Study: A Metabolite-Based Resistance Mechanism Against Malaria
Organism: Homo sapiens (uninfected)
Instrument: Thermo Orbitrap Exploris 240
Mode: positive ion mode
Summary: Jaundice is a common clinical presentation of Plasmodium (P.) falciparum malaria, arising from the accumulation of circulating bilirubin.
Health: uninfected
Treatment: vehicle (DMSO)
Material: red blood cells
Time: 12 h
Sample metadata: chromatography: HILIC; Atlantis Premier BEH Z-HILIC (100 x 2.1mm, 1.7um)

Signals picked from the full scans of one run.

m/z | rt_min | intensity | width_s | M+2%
239.1318 | 9.76 | 1.8e5 | 7 | -
79.0210 | 9.76 | 1.8e5 | 93 | -
171.1489 | 9.78 | 2.4e5 | 60 | -
360.0040 | 9.78 | 1.3e5 | 4 | -
759.2651 | 9.79 | 2.5e5 | 4 | -
521.1674 | 9.79 | 2.2e5 | 4 | -
537.1411 | 9.79 | 1.4e5 | 4 | -
438.3781 | 9.79 | 8.1e4 | 237 | -
482.4041 | 9.79 | 8.0e4 | 15 | -
186.9806 | 9.81 | 2.3e5 | 207 | -
132.0765 | 9.81 | 2.1e5 | 18 | -
299.0432 | 9.81 | 2.0e5 | 6 | -
298.1538 | 9.81 | 1.5e5 | 4 | -
90.0911 | 9.81 | 1.2e5 | 347 | -
261.1304 | 9.81 | 7.6e4 | 38 | -
168.0686 | 9.81 | 6.7e4 | 11 | -
300.2011 | 9.82 | 1.2e5 | 359 | -
217.1042 | 9.82 | 9.1e4 | 76 | -
230.0784 | 9.82 | 9.1e4 | 7 | -
241.1542 | 9.82 | 8.2e4 | 20 | -
166.0859 | 9.82 | 8.0e4 | 144 | -
88.0755 | 9.84 | 2.7e5 | 13 | -
182.1648 | 9.84 | 1.9e5 | 7 | -
406.1311 | 9.84 | 8.1e4 | 7 | -
113.1071 | 9.86 | 4.9e5 | 10 | -
118.0860 | 9.86 | 4.9e5 | 8 | -
115.1227 | 9.86 | 4.3e5 | 7 | -
74.0981 | 9.86 | 1.3e5 | 10 | -
86.0962 | 9.87 | 1.1e5 | 241 | -
210.1961 | 9.87 | 9.5e4 | 137 | -
445.1378 | 9.87 | 7.2e4 | 9 | -
368.2190 | 9.87 | 6.6e4 | 10 | -
129.1020 | 9.89 | 2.1e5 | 49 | -
198.1281 | 9.89 | 1.6e5 | 15 | -
116.1067 | 9.89 | 1.2e5 | 180 | -
198.1311 | 9.89 | 1.1e5 | 6 | -
145.1697 | 9.89 | 7.0e4 | 92 | -
146.1649 | 9.90 | 5.5e5 | 8 | -
118.0860 | 9.90 | 5.0e5 | 6 | -
194.1172 | 9.90 | 4.6e5 | 6 | -
